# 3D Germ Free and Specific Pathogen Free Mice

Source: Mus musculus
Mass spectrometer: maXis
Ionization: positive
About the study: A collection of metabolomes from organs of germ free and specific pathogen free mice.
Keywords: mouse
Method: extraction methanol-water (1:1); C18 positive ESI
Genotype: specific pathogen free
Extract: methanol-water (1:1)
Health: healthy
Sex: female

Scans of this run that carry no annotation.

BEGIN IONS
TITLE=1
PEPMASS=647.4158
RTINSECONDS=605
647.419 373
645.489 999
644.536 90
614.203 96
448.398 99
235.137 131
158.986 88
158.966 86
157.125 123
99.943 92
END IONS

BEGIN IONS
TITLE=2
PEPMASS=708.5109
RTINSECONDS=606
705.482 130
664.457 245
663.451 872
609.401 116
608.392 417
607.390 999
553.336 131
552.334 307
551.327 621
495.258 388
END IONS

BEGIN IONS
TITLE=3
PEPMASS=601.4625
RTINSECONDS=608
601.462 999
435.372 41
434.371 41
433.375 57
431.426 44
383.209 40
355.292 42
303.171 44
297.189 41
197.014 39
END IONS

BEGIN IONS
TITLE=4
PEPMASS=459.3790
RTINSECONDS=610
459.378 999
457.358 291
440.370 144
413.220 124
291.171 137
267.197 118
198.126 154
193.091 118
109.110 126
94.075 137
END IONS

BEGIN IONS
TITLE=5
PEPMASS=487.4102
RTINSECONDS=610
487.409 999
485.355 226
339.169 133
284.266 220
227.195 126
219.204 181
195.144 153
167.046 116
148.089 177
147.126 141
END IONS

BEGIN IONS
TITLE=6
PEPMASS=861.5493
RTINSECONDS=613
637.302 359
582.244 329
581.238 592
563.224 493
528.298 713
527.297 929
472.239 360
471.234 999
416.178 341
415.172 939
END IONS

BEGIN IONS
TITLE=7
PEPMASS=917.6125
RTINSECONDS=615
731.433 553
731.398 495
693.359 458
637.302 999
581.233 406
528.300 483
527.300 617
471.238 590
416.175 461
415.173 828
END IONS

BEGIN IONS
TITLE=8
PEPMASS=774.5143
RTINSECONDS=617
774.506 999
772.506 182
771.495 85
714.487 98
654.459 75
385.263 75
331.206 80
175.137 101
113.144 87
111.097 87
END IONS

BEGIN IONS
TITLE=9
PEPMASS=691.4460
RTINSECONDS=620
691.438 694
689.479 614
688.475 999
633.423 175
631.423 256
628.456 222
577.347 153
576.357 210
269.103 175
251.094 209
END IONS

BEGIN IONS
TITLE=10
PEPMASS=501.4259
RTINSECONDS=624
501.422 999
499.398 313
458.270 140
457.392 201
443.313 190
363.348 138
337.264 149
317.283 147
276.147 138
255.235 248
END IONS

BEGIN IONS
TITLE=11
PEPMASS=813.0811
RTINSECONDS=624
813.090 569
313.193 362
291.218 492
273.182 642
244.169 594
233.177 574
215.146 386
186.127 517
175.138 999
117.099 830
END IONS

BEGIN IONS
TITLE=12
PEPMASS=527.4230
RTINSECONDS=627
527.426 999
525.422 143
448.441 93
421.247 115
391.354 109
301.012 107
207.100 92
121.108 103
116.080 96
85.110 100
END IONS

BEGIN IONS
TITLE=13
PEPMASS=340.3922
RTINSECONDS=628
340.393 999
311.197 61
298.303 59
297.326 59
271.205 59
229.200 86
217.072 76
200.089 72
156.995 72
128.123 78
END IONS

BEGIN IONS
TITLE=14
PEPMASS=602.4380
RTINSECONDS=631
602.436 999
600.488 156
600.421 92
599.448 107
491.519 93
491.322 203
490.309 330
488.300 107
281.281 106
124.093 107
END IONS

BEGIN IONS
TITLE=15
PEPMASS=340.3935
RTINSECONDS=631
340.392 999
324.143 81
299.149 93
235.137 137
177.165 106
163.911 92
151.143 79
124.108 106
113.105 120
97.075 115
END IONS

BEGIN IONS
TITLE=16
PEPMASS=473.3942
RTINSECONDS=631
473.395 999
471.481 135
471.375 367
471.328 337
442.993 131
427.283 131
323.349 135
295.259 127
195.094 129
124.090 119
END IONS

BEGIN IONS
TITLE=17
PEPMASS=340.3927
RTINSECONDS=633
340.394 999
314.351 88
298.314 90
298.163 88
297.298 153
296.370 107
295.194 86
284.287 116
174.101 93
79.066 155
END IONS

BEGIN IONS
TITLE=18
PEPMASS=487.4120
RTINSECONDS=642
487.412 999
485.741 130
485.397 229
443.412 119
421.239 113
385.173 123
231.188 126
226.955 126
151.116 113
141.101 115
END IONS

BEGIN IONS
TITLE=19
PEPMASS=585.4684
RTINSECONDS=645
585.471 999
583.464 190
583.376 163
582.377 149
457.327 166
421.236 211
285.984 156
283.281 221
282.289 154
125.022 168
END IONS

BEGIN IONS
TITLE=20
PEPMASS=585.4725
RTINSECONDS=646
585.468 999
583.856 95
582.373 137
557.831 96
539.441 98
530.471 101
449.405 101
299.352 94
183.179 95
100.134 91
END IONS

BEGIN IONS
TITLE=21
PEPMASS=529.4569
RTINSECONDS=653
529.458 999
527.432 231
486.434 133
483.418 137
449.764 133
316.774 126
253.943 154
253.110 133
228.110 124
97.109 126
END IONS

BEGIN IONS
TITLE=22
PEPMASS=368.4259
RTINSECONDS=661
368.425 999
324.325 299
269.297 81
231.754 67
179.078 67
173.138 73
166.161 66
157.189 78
87.046 72
77.904 70
END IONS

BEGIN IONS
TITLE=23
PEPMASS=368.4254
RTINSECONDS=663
368.424 999
366.210 107
325.330 223
324.329 442
291.022 110
280.274 107
173.018 114
135.126 115
109.111 134
95.092 109
END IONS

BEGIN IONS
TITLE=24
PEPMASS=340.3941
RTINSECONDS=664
340.395 999
321.279 118
299.169 140
296.297 98
281.248 116
237.793 106
224.149 92
214.150 108
214.101 94
184.905 116
END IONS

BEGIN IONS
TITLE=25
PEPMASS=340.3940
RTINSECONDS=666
340.395 999
300.146 126
297.302 120
296.305 144
242.283 102
151.155 118
148.012 122
107.101 102
104.062 126
80.936 110
END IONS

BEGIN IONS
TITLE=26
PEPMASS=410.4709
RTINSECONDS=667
410.474 999
243.289 160
240.289 149
228.224 113
214.258 174
202.088 117
148.981 149
126.084 117
125.100 129
93.100 133
END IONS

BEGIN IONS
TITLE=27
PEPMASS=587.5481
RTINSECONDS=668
587.548 999
565.383 72
496.317 75
438.428 68
426.354 68
329.199 74
297.110 75
225.884 70
175.138 85
135.006 82
END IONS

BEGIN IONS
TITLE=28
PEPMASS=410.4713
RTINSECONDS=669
410.476 999
262.113 146
219.943 98
214.257 120
213.026 111
202.982 95
199.106 111
184.983 111
166.163 95
95.090 111
END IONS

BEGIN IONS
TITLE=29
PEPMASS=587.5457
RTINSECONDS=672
587.546 999
585.478 216
536.872 130
528.449 114
330.129 122
267.164 111
175.042 114
168.072 113
95.096 150
82.952 111
END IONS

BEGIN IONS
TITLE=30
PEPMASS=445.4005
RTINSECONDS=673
445.402 999
443.380 149
443.330 245
401.239 132
399.231 366
299.163 130
195.950 138
167.082 145
163.050 136
126.033 173
END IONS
